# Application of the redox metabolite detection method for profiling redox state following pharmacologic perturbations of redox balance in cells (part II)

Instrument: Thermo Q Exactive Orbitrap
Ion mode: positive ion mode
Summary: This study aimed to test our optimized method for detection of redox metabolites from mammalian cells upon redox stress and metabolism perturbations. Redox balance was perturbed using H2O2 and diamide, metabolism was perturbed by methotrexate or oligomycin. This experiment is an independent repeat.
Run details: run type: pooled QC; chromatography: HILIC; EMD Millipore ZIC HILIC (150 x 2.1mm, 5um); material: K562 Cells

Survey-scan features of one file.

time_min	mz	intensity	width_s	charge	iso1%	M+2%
14.22	325.047	6.1e4	15	-	-	-
14.22	253.058	5.9e4	15	-	-	-
14.22	314.146	5.9e4	293	-	-	-
14.22	239.069	5.6e4	17	-	-	-
14.22	333.024	5.5e4	22	-	-	-
14.22	393.041	5.3e4	17	-	-	-
14.22	213.066	5.2e4	17	-	-	-
14.22	79.021	4.6e4	11	-	-	-
14.22	213.094	4.1e4	81	-	-	-
14.22	257.080	4.0e4	11	-	-	-
14.22	256.263	3.8e4	63	-	-	-
14.22	277.179	3.8e4	31	-	-	-
14.22	463.147	3.8e4	63	-	-	-
14.22	116.107	3.3e4	26	-	-	-
14.22	103.956	2.9e4	13	-	-	-
14.22	254.994	2.8e4	17	-	-	-
14.25	317.059	1.5e5	22	-	-	-
14.25	254.092	1.4e5	22	-	-	-
14.25	157.108	1.2e5	22	-	-	-
14.25	292.198	1.1e5	22	-	-	-
14.25	295.077	1.0e5	24	-	-	-
14.25	175.181	9.6e4	24	-	-	-
14.25	368.196	8.5e4	13	-	-	-
14.25	241.065	7.4e4	22	-	-	-
14.25	235.048	5.7e4	17	-	-	-
14.25	253.179	4.8e4	179	-	-	-
14.25	275.090	4.8e4	11	-	-	-
14.25	74.060	4.7e4	44	-	-	-
14.25	279.062	4.0e4	11	-	-	-
14.25	365.207	3.8e4	44	-	-	-
14.25	355.006	3.7e4	13	-	-	-
14.25	291.640	3.6e4	9	-	-	-
14.25	371.315	3.6e4	15	-	-	-
14.29	175.132	8.3e4	13	-	-	-
14.29	139.018	6.9e4	11	-	-	-
14.29	175.135	6.0e4	15	-	-	-
14.29	280.162	4.8e4	22	-	-	-
14.29	177.119	4.1e4	22	-	-	-
14.29	135.080	3.7e4	44	-	-	-
14.29	247.226	3.6e4	18	-	-	-
14.29	508.003	3.2e4	17	-	-	-
14.29	353.067	3.1e4	11	-	-	-
14.29	113.964	3.1e4	26	-	-	-
14.29	229.235	2.9e4	13	-	-	-
14.33	383.217	4.7e4	147	-	-	-
14.33	239.128	3.3e4	15	-	-	-
14.33	177.054	3.3e4	11	-	-	-
14.36	139.018	6.1e4	7	-	-	-
14.36	89.060	4.2e4	140	-	-	-
14.36	234.918	4.1e4	55	-	-	-
14.36	357.282	3.7e4	24	-	-	-
14.36	192.138	3.6e4	9	-	-	-
14.36	207.159	3.4e4	9	-	-	-
14.36	139.075	3.2e4	9	-	-	-
14.36	201.160	2.8e4	11	-	-	-
14.40	98.984	9.0e4	22	-	-	-
14.40	171.100	4.9e4	72	-	-	-
14.40	114.066	4.3e4	112	-	-	-
14.40	270.148	3.7e4	13	-	-	-
14.40	123.092	3.4e4	64	-	-	-
14.40	130.086	3.1e4	15	-	-	-
14.40	235.154	3.1e4	9	-	-	-
14.40	91.054	3.1e4	9	-	-	-
14.40	620.435	3.0e4	9	-	-	-
14.40	124.041	3.0e4	15	-	-	-
14.40	226.936	2.9e4	9	-	-	-
14.40	160.097	2.8e4	13	-	-	-
14.40	185.153	2.7e4	9	-	-	-
14.44	102.091	3.5e4	140	-	-	-
14.44	277.967	3.2e4	15	-	-	-
14.44	181.122	3.1e4	44	-	-	-
14.44	116.107	2.7e4	15	-	-	-
14.47	175.128	1.3e5	26	-	-	-
14.47	117.091	4.2e4	18	-	-	-
14.47	178.956	3.5e4	39	-	-	-
14.47	95.060	3.3e4	9	-	-	-
14.47	344.227	3.3e4	9	-	-	-
14.47	194.140	3.0e4	9	-	-	-
14.47	113.060	3.0e4	9	-	-	-
14.47	145.170	2.8e4	13	-	-	-
14.51	257.153	5.8e4	138	-	-	-
14.51	250.188	5.5e4	133	-	-	-
14.51	153.051	4.1e4	217	-	-	-
14.51	207.159	4.1e4	110	-	-	-
14.51	214.939	3.3e4	35	-	-	-
14.51	158.913	3.2e4	24	-	-	-
14.51	183.138	3.1e4	9	-	-	-
14.51	157.097	2.7e4	11	-	-	-
14.55	139.018	5.9e4	13	-	-	-
14.55	252.123	4.6e4	96	-	-	-
14.55	177.055	3.2e4	28	-	-	-
14.55	262.143	2.7e4	9	-	-	-
14.58	126.103	5.3e4	147	-	-	-
14.58	201.973	4.9e4	96	-	-	-
14.58	234.134	3.7e4	18	-	-	-
14.58	157.122	3.4e4	15	-	-	-
14.58	213.185	3.2e4	28	-	-	-
14.58	229.235	3.0e4	9	-	-	-
14.58	115.095	2.9e4	13	-	-	-
14.58	244.902	2.8e4	9	-	-	-
14.62	384.403	4.7e4	77	-	-	-
14.62	238.898	4.4e4	105	-	-	-
14.62	226.159	3.0e4	24	-	-	-
14.62	123.080	2.9e4	11	-	-	-
14.62	157.086	2.9e4	9	-	-	-
14.66	262.906	5.4e4	99	-	-	-
14.66	197.154	4.0e4	31	-	-	-
14.66	176.924	3.9e4	105	-	-	-
14.66	156.138	3.6e4	35	-	-	-
14.66	124.041	3.2e4	9	-	-	-
14.66	153.127	3.2e4	28	-	-	-
14.66	262.165	3.1e4	11	-	-	-
14.66	137.082	2.7e4	9	-	-	-
14.69	154.086	5.8e4	536	-	-	-
14.69	212.105	5.3e4	11	-	-	-
14.69	274.994	4.3e4	15	-	-	-
14.69	185.154	3.3e4	22	-	-	-
14.69	256.175	3.0e4	9	-	-	-
14.69	201.160	2.9e4	9	-	-	-
14.69	403.305	2.9e4	13	-	-	-
14.73	139.018	7.2e4	20	-	-	-
14.73	239.128	3.4e4	15	-	-	-
14.76	300.201	4.2e4	120	-	-	-
14.76	291.640	4.0e4	59	-	-	-
14.76	130.933	4.0e4	44	-	-	-
14.76	377.926	3.7e4	31	-	-	-
14.76	198.112	3.6e4	18	-	-	-
14.76	136.931	3.6e4	68	-	-	-
14.76	260.880	3.5e4	33	-	-	-
14.76	223.181	3.4e4	11	-	-	-
14.76	220.925	3.3e4	50	-	-	-
14.80	226.904	4.4e4	20	-	-	-
14.80	168.946	4.2e4	33	-	-	-
14.80	324.216	4.0e4	81	-	-	-
14.80	222.920	3.6e4	22	-	-	-
14.80	365.206	3.5e4	53	-	-	-
14.80	130.086	3.4e4	37	-	-	-
14.80	200.164	3.1e4	44	-	-	-
14.80	256.165	3.0e4	11	-	-	-
14.80	247.227	2.8e4	15	-	-	-
14.80	139.087	2.7e4	11	-	-	-
14.84	220.133	7.7e4	508	-	-	-
14.84	98.984	7.7e4	50	-	-	-
14.84	212.105	5.3e4	13	-	-	-
14.84	212.085	5.1e4	26	-	-	-
14.84	421.321	3.4e4	15	-	-	-
14.84	113.964	3.3e4	20	-	-	-
14.84	218.139	3.3e4	24	-	-	-
14.84	194.154	3.0e4	35	-	-	-
14.84	532.384	3.0e4	11	-	-	-
14.87	225.196	4.3e4	83	-	-	-
14.87	122.071	3.9e4	94	-	-	-
14.87	759.220	3.8e4	57	-	-	-
14.87	154.097	3.6e4	88	-	-	-
14.87	576.409	3.3e4	15	-	-	-
14.87	127.087	3.3e4	22	-	-	-
14.87	357.282	3.2e4	20	-	-	-
14.87	310.310	2.9e4	22	-	-	-
14.91	268.893	4.9e4	127	-	-	-
14.91	239.932	4.8e4	112	-	-	-
14.91	211.169	4.2e4	175	-	-	-
14.91	128.071	4.0e4	44	-	-	-
14.91	376.059	4.0e4	31	-	-	-
14.91	256.263	3.6e4	83	-	-	-
14.91	115.123	3.4e4	26	-	-	-
14.95	140.082	3.5e4	44	-	-	-
14.95	153.127	3.1e4	13	-	-	-
14.98	198.962	4.7e4	42	-	-	-
14.98	261.121	4.3e4	33	-	-	-
14.98	200.951	3.8e4	22	-	-	-
14.98	100.039	3.6e4	39	-	-	-
14.98	215.157	3.4e4	26	-	-	-
14.98	157.122	3.1e4	24	-	-	-
14.98	136.087	2.8e4	22	-	-	-
15.02	250.188	4.5e4	9	-	-	-
15.02	90.091	4.3e4	61	-	-	-
15.02	106.086	4.1e4	46	-	-	-
15.02	230.175	4.1e4	53	-	-	-
15.02	198.112	3.5e4	13	-	-	-
15.02	180.102	3.3e4	15	-	-	-
15.02	259.956	3.3e4	37	-	-	-
15.02	620.435	2.9e4	11	-	-	-
15.02	121.040	2.6e4	35	-	-	-
15.06	158.165	1.5e5	342	-	-	-
15.06	183.102	4.5e4	269	-	-	-
15.06	186.149	3.1e4	48	-	-	-
15.06	156.003	2.9e4	24	-	-	-
15.06	157.097	2.7e4	11	-	-	-
15.09	191.128	4.0e4	33	-	-	-
15.09	115.095	3.2e4	18	-	-	-
15.09	576.410	3.1e4	9	-	-	-
15.09	283.175	2.7e4	11	-	-	-
15.13	685.201	3.1e4	35	-	-	-
15.17	256.175	3.3e4	9	-	-	-
15.17	158.913	3.0e4	26	-	-	-
15.17	421.321	2.7e4	11	-	-	-
15.20	139.018	6.4e4	28	-	-	-
15.20	327.078	4.5e4	64	-	-	-
15.20	250.188	4.3e4	15	-	-	-
15.20	351.937	3.8e4	31	-	-	-
